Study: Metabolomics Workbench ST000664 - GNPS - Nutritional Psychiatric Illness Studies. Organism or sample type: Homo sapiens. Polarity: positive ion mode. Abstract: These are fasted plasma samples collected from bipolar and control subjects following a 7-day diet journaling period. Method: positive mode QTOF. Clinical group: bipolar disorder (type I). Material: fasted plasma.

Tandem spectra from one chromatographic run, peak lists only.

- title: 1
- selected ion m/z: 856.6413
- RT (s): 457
# m/z (Th), INTENSITY
184.072, 16
796.636, 4
797.623, 4
798.628, 63
856.640, 100

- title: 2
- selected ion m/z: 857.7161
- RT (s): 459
# m/z (Th), INTENSITY
184.073, 17
195.036, 5
799.663, 100
857.709, 12

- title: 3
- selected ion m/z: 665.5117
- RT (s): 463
# m/z (Th), INTENSITY
440.205, 6
441.209, 5
495.265, 6
496.268, 15
497.267, 19
552.329, 11
553.331, 24
608.392, 9
609.394, 40
665.503, 100

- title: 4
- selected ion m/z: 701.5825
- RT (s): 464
# m/z (Th), INTENSITY
59.062, 19
184.074, 7
685.419, 2
685.444, 3
685.467, 1
699.342, 1
701.581, 100

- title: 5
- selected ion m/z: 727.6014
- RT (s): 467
# m/z (Th), INTENSITY
59.062, 14
184.066, 2
544.488, 3
565.544, 2
684.477, 2
685.432, 1
686.427, 22
686.452, 3
709.600, 1
727.594, 100

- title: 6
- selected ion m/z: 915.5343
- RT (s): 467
# m/z (Th), INTENSITY
59.062, 4
195.036, 9
253.089, 31
721.503, 100
857.488, 7
857.631, 3
915.534, 12

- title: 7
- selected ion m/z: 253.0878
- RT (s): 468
# m/z (Th), INTENSITY
59.063, 42
88.937, 2
114.953, 2
116.969, 67
134.979, 6
152.989, 3
195.037, 100
253.092, 11

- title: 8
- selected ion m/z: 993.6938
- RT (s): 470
# m/z (Th), INTENSITY
184.074, 13
799.666, 100
933.637, 7
993.686, 29

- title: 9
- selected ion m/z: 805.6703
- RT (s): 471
# m/z (Th), INTENSITY
184.073, 70
185.074, 10
385.276, 15
386.276, 26
664.563, 12
746.594, 10
747.607, 100
788.651, 10
788.667, 14
800.661, 20

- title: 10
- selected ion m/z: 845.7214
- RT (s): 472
# m/z (Th), INTENSITY
184.074, 19
787.663, 100
845.717, 14

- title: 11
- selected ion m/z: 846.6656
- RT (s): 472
# m/z (Th), INTENSITY
184.073, 17
787.663, 8
788.662, 100

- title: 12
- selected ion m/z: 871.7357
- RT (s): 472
# m/z (Th), INTENSITY
184.074, 17
813.679, 100
871.733, 13

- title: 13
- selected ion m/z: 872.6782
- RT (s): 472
# m/z (Th), INTENSITY
184.073, 16
185.076, 2
813.678, 8
814.680, 100

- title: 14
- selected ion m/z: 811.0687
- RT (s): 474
# m/z (Th), INTENSITY
184.073, 44
264.269, 12
626.590, 17
627.588, 70
630.618, 18
750.575, 17
751.578, 100
752.583, 9
787.658, 7
792.671, 38

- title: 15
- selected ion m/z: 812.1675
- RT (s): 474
# m/z (Th), INTENSITY
184.073, 100
652.592, 15
750.575, 20
776.590, 21
777.596, 14
787.664, 55
788.671, 56
809.646, 75
810.652, 78
812.164, 19

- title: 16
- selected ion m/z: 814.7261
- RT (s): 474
# m/z (Th), INTENSITY
86.098, 2
125.000, 4
184.073, 100
185.076, 34
796.674, 14
812.070, 8

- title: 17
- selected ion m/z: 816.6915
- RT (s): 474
# m/z (Th), INTENSITY
184.074, 19
185.076, 6
186.078, 4
758.567, 13
798.680, 1
816.690, 100

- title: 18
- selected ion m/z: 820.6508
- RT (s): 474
# m/z (Th), INTENSITY
184.073, 14
185.076, 2
587.590, 3
612.603, 2
761.542, 3
761.605, 1
761.650, 2
762.601, 64
791.126, 1
820.643, 100

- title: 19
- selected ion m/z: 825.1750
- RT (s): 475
# m/z (Th), INTENSITY
184.073, 93
652.599, 19
653.596, 8
776.591, 35
777.587, 23
809.649, 6
813.681, 95
814.683, 100
819.647, 8
825.163, 22

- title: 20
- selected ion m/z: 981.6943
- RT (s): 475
# m/z (Th), INTENSITY
184.073, 13
787.667, 100
981.686, 23

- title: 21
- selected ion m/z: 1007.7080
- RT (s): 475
# m/z (Th), INTENSITY
184.073, 12
813.682, 100
1007.710, 23

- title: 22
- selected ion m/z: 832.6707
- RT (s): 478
# m/z (Th), INTENSITY
184.073, 10
649.510, 3
773.510, 3
774.632, 71
832.660, 100

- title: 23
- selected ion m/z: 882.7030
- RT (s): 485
# m/z (Th), INTENSITY
184.073, 11
824.649, 100
882.701, 17

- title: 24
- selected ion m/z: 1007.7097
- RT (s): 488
# m/z (Th), INTENSITY
184.072, 11
813.681, 100
1007.708, 20

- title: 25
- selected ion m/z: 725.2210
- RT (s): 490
# m/z (Th), INTENSITY
59.063, 17
427.011, 3
577.506, 2
603.022, 3
621.029, 5
621.050, 3
643.529, 20
665.003, 8
666.497, 4
725.230, 100

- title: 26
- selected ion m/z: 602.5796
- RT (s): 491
# m/z (Th), INTENSITY
250.252, 5
262.253, 33
264.269, 8
280.259, 10
328.299, 2
567.518, 2
572.586, 2
584.575, 13
584.595, 2
602.587, 100

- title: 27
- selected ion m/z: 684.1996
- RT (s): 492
# m/z (Th), INTENSITY
207.034, 2
221.084, 5
267.002, 2
281.053, 3
341.018, 17
355.069, 10
359.019, 2
400.980, 3
429.088, 26
684.199, 100

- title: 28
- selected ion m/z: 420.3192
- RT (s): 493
# m/z (Th), INTENSITY
136.934, 4
162.947, 20
222.020, 8
240.040, 5
264.268, 11
288.199, 4
313.007, 9
325.042, 5
411.313, 39
420.320, 100

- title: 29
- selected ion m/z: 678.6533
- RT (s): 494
# m/z (Th), INTENSITY
59.062, 10
130.122, 1
262.251, 1
381.289, 3
413.321, 6
580.531, 2
580.549, 4
602.590, 5
643.531, 4
678.647, 100

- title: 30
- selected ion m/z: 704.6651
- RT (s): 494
# m/z (Th), INTENSITY
59.062, 12
184.072, 12
185.078, 2
335.224, 1
475.413, 1
628.598, 5
646.616, 2
704.664, 100

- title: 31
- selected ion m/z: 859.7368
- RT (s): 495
# m/z (Th), INTENSITY
184.073, 16
801.681, 100
859.730, 14

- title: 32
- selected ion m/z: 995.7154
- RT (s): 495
# m/z (Th), INTENSITY
184.073, 13
801.680, 100
995.714, 22

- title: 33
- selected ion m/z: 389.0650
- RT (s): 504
# m/z (Th), INTENSITY
116.968, 25
134.979, 4
195.036, 100
371.053, 21
389.065, 8

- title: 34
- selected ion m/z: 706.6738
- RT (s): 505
# m/z (Th), INTENSITY
59.062, 7
184.074, 7
185.075, 2
630.619, 3
647.547, 3
648.625, 4
689.597, 2
706.676, 100

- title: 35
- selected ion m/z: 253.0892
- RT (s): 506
# m/z (Th), INTENSITY
59.063, 43
88.937, 2
114.952, 2
116.968, 65
134.979, 5
152.991, 3
195.036, 100
253.089, 11

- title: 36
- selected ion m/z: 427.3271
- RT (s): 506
# m/z (Th), INTENSITY
162.947, 10
180.958, 4
222.021, 2
232.990, 3
264.268, 11
295.206, 2
376.389, 2
416.979, 2
418.323, 24
427.326, 100

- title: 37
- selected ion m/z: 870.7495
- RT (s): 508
# m/z (Th), INTENSITY
59.063, 2
184.073, 13
632.630, 4
794.696, 7
812.611, 100
870.744, 74

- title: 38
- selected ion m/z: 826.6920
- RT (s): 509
# m/z (Th), INTENSITY
184.074, 29
654.618, 13
767.603, 2
778.606, 30
815.699, 100
816.707, 5

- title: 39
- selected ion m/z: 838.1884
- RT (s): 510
# m/z (Th), INTENSITY
644.592, 2
654.614, 69
655.618, 22
778.609, 100
779.611, 45
838.184, 18

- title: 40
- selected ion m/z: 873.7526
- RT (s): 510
# m/z (Th), INTENSITY
184.074, 15
815.699, 100
873.753, 14

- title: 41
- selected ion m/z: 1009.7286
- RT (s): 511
# m/z (Th), INTENSITY
184.073, 12
815.698, 100
1009.729, 23

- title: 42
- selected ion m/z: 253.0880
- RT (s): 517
# m/z (Th), INTENSITY
59.063, 46
88.937, 2
114.953, 2
116.968, 66
134.979, 6
152.989, 3
195.036, 100
253.089, 11

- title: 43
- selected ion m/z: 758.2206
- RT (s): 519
# m/z (Th), INTENSITY
184.073, 7
221.084, 3
281.050, 13
299.059, 2
341.018, 7
355.070, 4
415.036, 5
429.086, 7
503.106, 10
758.219, 100

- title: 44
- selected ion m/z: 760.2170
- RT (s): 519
# m/z (Th), INTENSITY
184.073, 13
281.051, 7
282.048, 3
283.047, 3
343.017, 2
417.037, 2
431.084, 4
504.106, 3
505.105, 6
760.216, 100

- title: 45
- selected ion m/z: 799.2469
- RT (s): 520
# m/z (Th), INTENSITY
59.062, 10
184.073, 7
217.018, 46
411.043, 100
587.059, 8
605.073, 30
781.108, 2
799.247, 100

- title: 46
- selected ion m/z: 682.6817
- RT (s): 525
# m/z (Th), INTENSITY
59.062, 12
264.273, 4
601.608, 2
619.619, 27
624.632, 3
624.652, 2
637.606, 2
637.638, 7
665.450, 12
682.680, 100

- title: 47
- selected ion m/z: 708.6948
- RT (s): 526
# m/z (Th), INTENSITY
59.062, 12
369.349, 3
370.364, 2
387.356, 2
593.554, 3
632.616, 2
650.628, 2
673.603, 2
691.479, 4
708.696, 100

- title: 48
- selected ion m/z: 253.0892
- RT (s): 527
# m/z (Th), INTENSITY
59.063, 46
88.937, 2
114.952, 2
116.968, 68
134.978, 6
152.989, 3
195.036, 100
253.089, 11

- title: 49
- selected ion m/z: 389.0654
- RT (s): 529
# m/z (Th), INTENSITY
116.968, 27
134.979, 4
152.990, 2
195.036, 100
371.054, 21
389.067, 7

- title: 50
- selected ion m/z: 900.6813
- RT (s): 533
# m/z (Th), INTENSITY
59.063, 1
195.034, 1
601.515, 1
603.542, 1
695.625, 1
717.592, 1
717.619, 2
841.605, 17
883.692, 1
900.680, 100

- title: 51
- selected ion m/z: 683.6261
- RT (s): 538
# m/z (Th), INTENSITY
59.062, 20
383.315, 25
384.321, 23
385.353, 43
386.348, 75
409.332, 22
410.340, 23
578.524, 36
665.659, 39
683.635, 100

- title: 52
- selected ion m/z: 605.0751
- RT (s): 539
# m/z (Th), INTENSITY
217.017, 100
411.043, 82
605.074, 12

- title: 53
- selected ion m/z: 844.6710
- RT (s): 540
# m/z (Th), INTENSITY
116.968, 5
184.073, 25
185.078, 3
195.036, 100
632.628, 5
786.597, 14
841.963, 2

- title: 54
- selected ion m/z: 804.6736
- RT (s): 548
# m/z (Th), INTENSITY
184.074, 12
493.428, 2
573.483, 2
575.501, 10
601.520, 8
621.482, 8
745.476, 9
746.592, 2
787.636, 2
804.676, 100

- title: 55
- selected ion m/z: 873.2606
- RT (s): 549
# m/z (Th), INTENSITY
59.063, 9
184.073, 8
195.037, 9
601.527, 4
809.658, 2
814.636, 6
814.679, 4
815.687, 30
833.554, 2
873.262, 100

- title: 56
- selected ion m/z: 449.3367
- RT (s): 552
# m/z (Th), INTENSITY
59.063, 100
116.968, 6
195.034, 18
196.043, 4
254.100, 10
255.007, 9
255.088, 16
255.184, 19
432.311, 6
449.338, 75

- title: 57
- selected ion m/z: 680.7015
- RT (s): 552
# m/z (Th), INTENSITY
59.062, 12
367.337, 16
369.350, 37
413.272, 8
495.268, 12
551.326, 20
607.387, 26
662.667, 13
663.452, 82
680.699, 100

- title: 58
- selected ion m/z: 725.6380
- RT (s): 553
# m/z (Th), INTENSITY
59.063, 14
425.355, 1
531.276, 1
542.484, 4
649.636, 1
666.482, 6
725.635, 100

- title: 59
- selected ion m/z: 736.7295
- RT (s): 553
# m/z (Th), INTENSITY
59.062, 14
179.001, 21
431.277, 23
465.394, 20
493.413, 27
519.441, 19
701.571, 100
719.510, 25
719.579, 26
736.732, 94

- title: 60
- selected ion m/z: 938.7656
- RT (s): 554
# m/z (Th), INTENSITY
575.497, 5
599.494, 4
601.519, 26
603.529, 4
623.509, 6
641.510, 5
880.710, 42
880.756, 4
903.737, 45
938.764, 100

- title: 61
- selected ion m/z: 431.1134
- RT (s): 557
# m/z (Th), INTENSITY
116.968, 14
134.978, 2
177.027, 2
195.035, 77
237.082, 100

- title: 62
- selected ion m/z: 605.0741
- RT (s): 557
# m/z (Th), INTENSITY
217.017, 97
217.104, 2
411.044, 100

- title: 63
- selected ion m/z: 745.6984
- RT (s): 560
# m/z (Th), INTENSITY
59.063, 9
88.077, 24
184.072, 7
184.084, 2
185.077, 1
195.036, 4
370.367, 4
680.604, 3
687.565, 6
745.704, 100

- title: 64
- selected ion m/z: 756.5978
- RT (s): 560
# m/z (Th), INTENSITY
100.113, 1
184.074, 1
337.239, 21
355.254, 5
397.297, 3
696.584, 36
697.566, 1
714.596, 2
756.599, 100

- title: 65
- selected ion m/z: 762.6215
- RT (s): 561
# m/z (Th), INTENSITY
184.073, 6
463.377, 11
465.393, 20
491.408, 11
547.466, 3
573.482, 6
601.521, 10
680.620, 100
702.600, 6
745.629, 4

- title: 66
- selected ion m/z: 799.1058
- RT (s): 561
# m/z (Th), INTENSITY
217.018, 59
393.034, 3
411.047, 100
587.071, 5
605.077, 27
799.106, 15

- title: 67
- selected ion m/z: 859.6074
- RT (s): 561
# m/z (Th), INTENSITY
184.071, 7
195.036, 100
600.504, 8
665.644, 11
680.610, 5
696.586, 6
776.545, 15
794.547, 6
841.591, 8
859.610, 84

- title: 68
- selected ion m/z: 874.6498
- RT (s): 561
# m/z (Th), INTENSITY
217.018, 47
680.620, 100
874.646, 96

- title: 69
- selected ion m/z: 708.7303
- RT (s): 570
# m/z (Th), INTENSITY
59.062, 7
295.228, 10
305.246, 7
367.335, 11
369.351, 100
385.346, 7
401.340, 4
593.519, 7
673.587, 40
708.733, 61

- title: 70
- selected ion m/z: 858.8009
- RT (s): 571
# m/z (Th), INTENSITY
195.035, 10
547.470, 100
549.484, 50
571.471, 6
573.482, 21
575.499, 50
599.498, 10
601.517, 6
823.681, 5
841.686, 34

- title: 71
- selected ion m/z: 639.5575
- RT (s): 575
# m/z (Th), INTENSITY
59.060, 7
284.267, 10
312.286, 12
369.355, 36
369.377, 10
383.328, 100
383.350, 14
562.448, 4
621.532, 15
622.314, 40

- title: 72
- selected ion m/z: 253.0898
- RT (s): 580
# m/z (Th), INTENSITY
59.063, 46
88.937, 2
114.953, 2
116.968, 69
134.978, 6
152.989, 2
195.036, 100
253.088, 12

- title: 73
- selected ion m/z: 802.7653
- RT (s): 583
# m/z (Th), INTENSITY
184.072, 28
264.267, 17
481.421, 7
502.492, 12
505.417, 7
535.467, 8
601.521, 17
784.743, 100
785.671, 8
802.758, 55

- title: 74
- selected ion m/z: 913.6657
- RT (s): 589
# m/z (Th), INTENSITY
599.500, 3
600.505, 5
601.517, 53
602.521, 100
604.534, 3
613.480, 2
614.482, 4
616.498, 3
896.738, 31
913.661, 5

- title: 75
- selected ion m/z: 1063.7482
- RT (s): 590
# m/z (Th), INTENSITY
116.967, 3
195.035, 60
237.085, 13
253.096, 1
847.665, 7
869.704, 7
899.713, 2
918.714, 3
1003.627, 4
1063.755, 100

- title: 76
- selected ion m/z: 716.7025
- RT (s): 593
# m/z (Th), INTENSITY
59.063, 15
184.073, 3
356.993, 1
609.251, 2
699.583, 3
716.693, 100

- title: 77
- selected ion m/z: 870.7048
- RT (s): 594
# m/z (Th), INTENSITY
571.468, 25
572.475, 46
573.482, 76
574.490, 63
575.495, 71
597.479, 35
598.489, 35
599.495, 50
601.509, 23
853.717, 100

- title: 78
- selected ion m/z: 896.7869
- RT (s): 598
# m/z (Th), INTENSITY
573.486, 24
574.490, 74
575.494, 73
597.482, 29
598.489, 55
599.494, 75
600.504, 42
601.509, 49
625.507, 27
879.732, 100

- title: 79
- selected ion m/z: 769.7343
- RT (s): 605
# m/z (Th), INTENSITY
211.206, 2
467.404, 3
468.410, 4
495.440, 59
496.443, 100
523.469, 38
524.472, 79
551.500, 11
552.503, 39
580.537, 6

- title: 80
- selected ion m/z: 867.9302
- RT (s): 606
# m/z (Th), INTENSITY
561.484, 100
564.806, 22
575.499, 20
578.517, 61
579.523, 96
580.527, 65
587.502, 39
599.501, 42
601.523, 24
607.565, 18

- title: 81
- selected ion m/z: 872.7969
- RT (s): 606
# m/z (Th), INTENSITY
573.484, 40
574.490, 78
575.495, 100
576.505, 80
577.508, 85
598.490, 55
599.495, 75
600.506, 33
601.509, 41
855.732, 100

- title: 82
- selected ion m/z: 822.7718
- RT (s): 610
# m/z (Th), INTENSITY
522.459, 42
523.466, 64
524.475, 74
525.477, 70
548.475, 84
549.479, 100
550.490, 35
551.493, 41
576.506, 72
577.510, 94

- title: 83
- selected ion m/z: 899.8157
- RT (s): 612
# m/z (Th), INTENSITY
575.500, 17
576.505, 62
577.509, 100
578.512, 73
600.504, 29
601.509, 36
602.514, 34
625.507, 30
626.513, 26
882.751, 72

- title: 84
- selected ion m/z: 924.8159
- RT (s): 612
# m/z (Th), INTENSITY
576.505, 36
577.508, 33
601.515, 35
602.521, 81
603.524, 80
625.510, 43
626.520, 51
627.525, 60
651.524, 38
907.764, 100

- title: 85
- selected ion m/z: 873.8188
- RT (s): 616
# m/z (Th), INTENSITY
573.487, 42
574.490, 57
575.500, 79
576.504, 100
577.518, 32
578.520, 45
599.501, 66
600.505, 90
602.520, 49
856.743, 92

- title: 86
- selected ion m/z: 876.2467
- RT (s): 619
# m/z (Th), INTENSITY
575.493, 43
576.502, 76
577.508, 100
578.513, 91
579.524, 31
580.529, 22
600.506, 30
601.509, 69
602.514, 69
858.754, 55

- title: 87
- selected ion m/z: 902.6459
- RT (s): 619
# m/z (Th), INTENSITY
59.063, 11
597.863, 100
598.868, 9
601.512, 15
602.516, 25
603.522, 33
604.529, 28
605.534, 19
613.891, 54
885.767, 31

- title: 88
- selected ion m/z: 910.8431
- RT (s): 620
# m/z (Th), INTENSITY
287.236, 7
563.505, 9
589.519, 100
591.531, 13
611.502, 16
613.518, 20
623.501, 23
625.518, 14
892.848, 27
893.754, 36

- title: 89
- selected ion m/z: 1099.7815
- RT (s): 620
# m/z (Th), INTENSITY
116.968, 5
195.036, 88
903.750, 4
904.747, 17
905.747, 71
1099.782, 100

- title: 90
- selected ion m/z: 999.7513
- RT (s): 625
# m/z (Th), INTENSITY
100.112, 5
116.967, 7
195.036, 100
575.497, 5
601.535, 6
603.525, 7
879.752, 14
939.740, 16
982.693, 14
999.766, 94

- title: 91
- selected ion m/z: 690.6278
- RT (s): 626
# m/z (Th), INTENSITY
147.117, 2
175.149, 2
243.212, 2
368.344, 2
369.351, 46
370.354, 100
371.358, 70

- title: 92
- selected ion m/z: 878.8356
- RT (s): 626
# m/z (Th), INTENSITY
576.505, 25
577.510, 64
578.514, 100
579.519, 97
580.527, 72
581.530, 43
603.524, 59
604.527, 91
605.531, 62
861.766, 24

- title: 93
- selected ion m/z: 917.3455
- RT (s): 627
# m/z (Th), INTENSITY
610.896, 2
611.879, 17
612.883, 100
613.890, 75
614.895, 10
917.342, 85

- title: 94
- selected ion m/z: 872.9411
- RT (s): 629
# m/z (Th), INTENSITY
263.237, 2
313.275, 4
551.502, 26
573.486, 29
575.503, 100
577.517, 19
599.502, 75
601.519, 19
837.732, 4
855.742, 36

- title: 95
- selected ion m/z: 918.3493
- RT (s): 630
# m/z (Th), INTENSITY
611.896, 3
612.886, 24
613.890, 100
614.898, 24
918.349, 80

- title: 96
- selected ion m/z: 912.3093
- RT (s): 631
# m/z (Th), INTENSITY
591.534, 12
607.852, 19
608.857, 24
609.864, 23
610.866, 19
611.876, 11
612.884, 6
894.863, 5
905.757, 7
912.311, 100

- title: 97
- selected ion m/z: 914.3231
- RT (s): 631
# m/z (Th), INTENSITY
591.534, 1
592.534, 3
608.855, 3
609.866, 33
610.873, 37
611.878, 27
612.884, 16
613.890, 6
895.855, 2
914.324, 100

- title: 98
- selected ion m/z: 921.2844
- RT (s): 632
# m/z (Th), INTENSITY
609.855, 2
610.870, 4
611.867, 4
612.886, 5
613.888, 17
614.894, 59
615.896, 100
616.897, 94
633.864, 4

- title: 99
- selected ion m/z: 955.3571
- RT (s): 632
# m/z (Th), INTENSITY
59.063, 8
315.258, 2
577.508, 4
601.510, 7
605.560, 4
632.561, 3
761.584, 8
895.714, 5
937.800, 3
955.355, 100

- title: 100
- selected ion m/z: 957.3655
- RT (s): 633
# m/z (Th), INTENSITY
59.063, 7
100.113, 3
578.503, 1
673.498, 1
674.526, 1
954.323, 1
957.361, 100

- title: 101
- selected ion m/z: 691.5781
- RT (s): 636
# m/z (Th), INTENSITY
135.117, 3
147.117, 4
161.133, 4
175.149, 2
243.211, 3
369.351, 87
370.354, 100
674.593, 4

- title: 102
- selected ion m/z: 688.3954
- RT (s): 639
# m/z (Th), INTENSITY
161.133, 3
175.150, 4
189.165, 3
221.079, 3
233.220, 3
245.231, 6
367.315, 4
369.348, 100
653.470, 4

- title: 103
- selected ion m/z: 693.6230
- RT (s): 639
# m/z (Th), INTENSITY
161.131, 2
162.135, 3
244.213, 2
369.352, 24
370.355, 66
371.358, 100
372.362, 40
676.605, 3
693.625, 50

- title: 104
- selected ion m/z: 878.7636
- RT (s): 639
# m/z (Th), INTENSITY
576.507, 15
577.516, 59
578.520, 100
579.523, 98
580.537, 13
581.540, 14
603.534, 29
604.537, 81
605.539, 85
861.780, 12

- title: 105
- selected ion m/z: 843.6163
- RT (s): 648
# m/z (Th), INTENSITY
116.967, 5
195.035, 100
785.595, 3
843.620, 19

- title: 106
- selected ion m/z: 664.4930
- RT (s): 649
# m/z (Th), INTENSITY
189.171, 4
201.164, 2
257.225, 3
273.254, 2
367.333, 6
369.352, 100
496.271, 3
552.319, 2
608.390, 2
647.551, 4

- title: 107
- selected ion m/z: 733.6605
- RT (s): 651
# m/z (Th), INTENSITY
59.063, 28
184.076, 8
205.195, 3
217.197, 2
247.242, 3
259.238, 4
273.246, 3
287.276, 5
369.353, 50
733.656, 100

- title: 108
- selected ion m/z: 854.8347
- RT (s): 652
# m/z (Th), INTENSITY
551.501, 14
552.503, 54
553.509, 56
579.531, 23
580.537, 90
581.540, 100

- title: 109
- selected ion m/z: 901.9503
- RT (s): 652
# m/z (Th), INTENSITY
578.526, 10
600.512, 11
601.518, 48
602.520, 100
602.623, 28
603.534, 34
604.537, 58
628.532, 13
884.778, 33
884.870, 28

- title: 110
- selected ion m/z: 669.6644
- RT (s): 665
# m/z (Th), INTENSITY
147.116, 2
161.132, 3
369.351, 69
370.354, 100

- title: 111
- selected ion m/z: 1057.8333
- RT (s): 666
# m/z (Th), INTENSITY
116.968, 3
195.036, 71
577.510, 10
579.526, 4
605.551, 36
607.564, 27
633.589, 5
937.839, 3
997.583, 3
1057.829, 100

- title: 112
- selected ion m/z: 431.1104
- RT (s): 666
# m/z (Th), INTENSITY
116.968, 16
134.979, 3
195.035, 67
237.082, 100
431.107, 11

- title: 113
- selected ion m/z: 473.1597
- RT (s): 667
# m/z (Th), INTENSITY
116.967, 12
134.977, 4
195.036, 65
237.082, 100
279.093, 8
473.153, 18

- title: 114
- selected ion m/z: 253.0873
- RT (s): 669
# m/z (Th), INTENSITY
59.063, 43
88.937, 2
114.953, 2
116.968, 65
134.979, 6
152.989, 3
195.036, 100
253.089, 10

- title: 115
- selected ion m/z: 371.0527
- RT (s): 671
# m/z (Th), INTENSITY
59.063, 12
116.969, 26
163.138, 7
184.853, 6
195.036, 69
268.948, 9
310.990, 8
311.008, 10
329.005, 21
371.055, 100

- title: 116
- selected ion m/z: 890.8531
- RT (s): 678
# m/z (Th), INTENSITY
575.498, 6
589.548, 12
591.569, 74
593.588, 33
603.536, 10
617.581, 33
619.601, 8
645.613, 6
873.831, 8
890.845, 100

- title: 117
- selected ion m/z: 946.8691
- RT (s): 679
# m/z (Th), INTENSITY
369.352, 6
577.519, 5
605.545, 2
647.591, 11
648.578, 2
649.587, 44
651.607, 2
673.610, 6
675.625, 3
946.864, 100

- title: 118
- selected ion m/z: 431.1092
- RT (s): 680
# m/z (Th), INTENSITY
116.968, 14
134.979, 3
195.036, 65
237.083, 100
431.113, 10
